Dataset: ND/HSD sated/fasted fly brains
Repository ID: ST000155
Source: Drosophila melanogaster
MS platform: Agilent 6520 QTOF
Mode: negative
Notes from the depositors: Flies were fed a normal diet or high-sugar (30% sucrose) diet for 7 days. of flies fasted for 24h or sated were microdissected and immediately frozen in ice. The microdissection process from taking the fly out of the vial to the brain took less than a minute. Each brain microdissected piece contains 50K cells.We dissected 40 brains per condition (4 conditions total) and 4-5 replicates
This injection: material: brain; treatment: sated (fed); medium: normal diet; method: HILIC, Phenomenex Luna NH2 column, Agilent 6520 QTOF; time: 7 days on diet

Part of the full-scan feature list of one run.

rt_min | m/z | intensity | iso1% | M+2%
3.49 | 177.038 | 7.9e2 | - | -
3.49 | 760.541 | 7.6e2 | - | -
3.51 | 775.532 | 1.8e3 | 53 | -
3.51 | 536.249 | 1.1e3 | - | -
3.51 | 187.038 | 7.6e2 | - | -
3.51 | 600.516 | 6.7e2 | 47 | -
3.52 | 356.134 | 1.4e3 | - | -
3.52 | 516.249 | 1.3e3 | 27 | -
3.52 | 196.038 | 1.2e3 | - | -
3.54 | 770.504 | 2.1e3 | - | -
3.54 | 255.035 | 8.8e2 | - | -
3.54 | 560.295 | 6.8e2 | - | -
3.54 | 955.576 | 6.7e2 | - | -
3.57 | 767.521 | 1.7e3 | 77 | -
3.57 | 353.213 | 9.6e2 | - | -
3.59 | 464.279 | 1.2e3 | - | -
3.59 | 534.235 | 1.0e3 | - | -
3.61 | 534.245 | 8.9e2 | - | -
3.61 | 499.263 | 8.2e2 | - | -
3.61 | 156.945 | 7.4e2 | - | -
3.61 | 558.272 | 7.1e2 | - | -
3.62 | 277.217 | 1.0e3 | - | -
3.62 | 550.214 | 7.0e2 | - | -
3.64 | 454.286 | 1.4e3 | - | -
3.64 | 247.046 | 9.1e2 | - | -
3.64 | 569.377 | 6.7e2 | - | -
3.66 | 545.470 | 1.9e3 | 44 | -
3.66 | 121.028 | 8.1e2 | - | -
3.66 | 725.532 | 7.7e2 | - | -
3.66 | 337.093 | 7.0e2 | - | -
3.67 | 472.245 | 1.8e3 | - | -
3.67 | 732.588 | 1.3e3 | 66 | -
3.67 | 356.137 | 1.3e3 | - | -
3.67 | 731.574 | 1.2e3 | - | -
3.67 | 473.275 | 1.1e3 | - | -
3.67 | 508.219 | 7.2e2 | - | -
3.69 | 161.044 | 8.1e2 | - | -
3.71 | 335.225 | 2.3e3 | - | -
3.71 | 820.396 | 1.4e3 | 61 | -
3.71 | 488.218 | 9.2e2 | - | -
3.72 | 653.300 | 2.1e3 | - | -
3.72 | 497.314 | 1.4e3 | - | -
3.74 | 585.365 | 1.1e3 | - | -
3.74 | 702.538 | 1.0e3 | - | -
3.74 | 242.080 | 7.4e2 | - | -
3.74 | 483.302 | 6.7e2 | - | -
3.74 | 396.254 | 6.6e2 | - | -
3.76 | 704.560 | 1.9e3 | 64 | -
3.76 | 541.340 | 1.0e3 | - | -
3.76 | 629.392 | 7.0e2 | - | -
3.76 | 818.580 | 6.7e2 | - | -
3.77 | 880.021 | 1.6e3 | - | -
3.77 | 479.482 | 1.2e3 | - | -
3.77 | 654.306 | 9.4e2 | - | -
3.81 | 424.246 | 1.8e3 | - | -
3.81 | 657.499 | 8.8e2 | - | -
3.81 | 150.935 | 7.6e2 | - | -
3.82 | 691.976 | 9.0e2 | - | -
3.82 | 631.488 | 8.3e2 | - | -
3.84 | 383.231 | 1.8e3 | - | -
3.84 | 467.309 | 1.6e3 | - | -
3.84 | 620.335 | 8.0e2 | - | -
3.86 | 471.283 | 7.0e2 | - | -
3.89 | 557.336 | 1.8e3 | 37 | -
3.89 | 339.111 | 1.6e3 | - | -
3.89 | 601.362 | 1.2e3 | - | -
3.89 | 148.989 | 8.1e2 | - | -
3.91 | 437.433 | 1.6e3 | - | -
3.92 | 619.441 | 1.1e3 | - | -
3.94 | 465.435 | 1.3e3 | - | -
3.94 | 308.198 | 1.2e3 | - | -
3.94 | 242.076 | 1.2e3 | - | -
3.94 | 479.475 | 8.1e2 | - | -
3.96 | 134.047 | 1.4e3 | - | -
3.96 | 368.976 | 8.3e2 | - | -
3.97 | 421.404 | 1.3e3 | - | -
3.97 | 410.229 | 1.1e3 | - | -
3.97 | 1030.013 | 9.3e2 | - | -
3.97 | 368.980 | 8.2e2 | - | -
3.97 | 365.232 | 6.9e2 | - | -
3.99 | 242.081 | 8.7e2 | - | -
4.01 | 720.488 | 2.3e3 | 61 | -
4.01 | 280.980 | 7.6e2 | - | -
4.01 | 530.303 | 6.9e2 | - | -
4.02 | 296.179 | 1.0e3 | - | -
4.02 | 369.214 | 8.5e2 | - | -
4.02 | 603.481 | 7.1e2 | - | -
4.06 | 617.359 | 8.9e2 | - | -
4.07 | 543.320 | 1.8e3 | 29 | -
4.07 | 573.331 | 1.6e3 | 45 | -
4.07 | 437.251 | 1.1e3 | - | -
4.07 | 411.382 | 1.1e3 | - | -
4.07 | 369.115 | 7.1e2 | - | -
4.07 | 413.242 | 6.6e2 | - | -
4.09 | 465.307 | 1.5e3 | - | -
4.09 | 689.541 | 7.3e2 | - | -
4.09 | 675.395 | 7.0e2 | - | -
4.09 | 177.040 | 6.9e2 | - | -
4.11 | 355.203 | 2.3e3 | - | -
4.11 | 451.440 | 1.1e3 | - | -
